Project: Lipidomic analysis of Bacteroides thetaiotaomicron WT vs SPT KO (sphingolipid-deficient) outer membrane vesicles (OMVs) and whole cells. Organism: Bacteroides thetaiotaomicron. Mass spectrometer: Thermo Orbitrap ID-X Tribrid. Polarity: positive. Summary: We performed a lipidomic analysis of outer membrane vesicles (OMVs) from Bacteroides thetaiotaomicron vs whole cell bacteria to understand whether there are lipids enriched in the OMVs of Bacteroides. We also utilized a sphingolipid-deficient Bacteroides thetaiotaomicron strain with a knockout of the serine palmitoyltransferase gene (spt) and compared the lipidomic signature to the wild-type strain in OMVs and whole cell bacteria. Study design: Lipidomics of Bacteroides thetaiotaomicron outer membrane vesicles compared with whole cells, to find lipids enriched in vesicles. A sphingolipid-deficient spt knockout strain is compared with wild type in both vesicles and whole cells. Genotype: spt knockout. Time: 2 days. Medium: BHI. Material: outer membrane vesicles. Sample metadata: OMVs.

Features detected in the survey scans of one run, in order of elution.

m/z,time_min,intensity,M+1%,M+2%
776.457,8.11,8.1e4,-,-
790.473,8.11,5.6e4,-,-
609.593,8.12,1.0e5,36,-
691.539,8.12,9.9e4,-,-
677.495,8.13,1.0e5,-,-
607.578,8.14,1.5e5,38,-
554.514,8.14,6.5e4,48,-
507.441,8.15,3.6e5,40,-
776.233,8.15,2.3e5,60,51
576.496,8.15,1.9e5,38,-
443.280,8.15,6.9e4,-,-
544.457,8.15,5.5e4,-,-
449.342,8.16,1.3e5,32,-
588.520,8.16,6.1e4,-,-
1045.862,8.16,5.9e4,87,-
1102.956,8.16,3.2e5,78,-
971.435,8.16,8.9e4,-,-
737.964,8.16,8.3e4,116,-
480.218,8.16,5.2e4,-,-
1357.038,8.17,1.8e5,74,28
708.987,8.17,1.8e5,37,-
929.447,8.17,1.1e5,53,-
415.239,8.17,1.0e5,-,-
719.979,8.17,1.0e5,49,-
1066.753,8.17,6.4e4,-,-
802.497,8.17,6.2e4,-,-
593.475,8.18,3.0e5,26,-
861.459,8.18,2.8e5,51,13
813.504,8.18,2.1e5,50,-
1386.101,8.18,1.9e5,67,34
697.996,8.18,1.9e5,114,-
765.495,8.18,1.5e5,82,-
311.258,8.18,1.4e5,-,-
794.497,8.18,1.2e5,52,-
805.506,8.18,9.5e4,-,-
943.462,8.18,9.2e4,54,-
768.503,8.18,9.2e4,81,-
1091.774,8.18,9.2e4,151,-
1081.285,8.18,9.0e4,-,-
1069.793,8.18,8.1e4,92,-
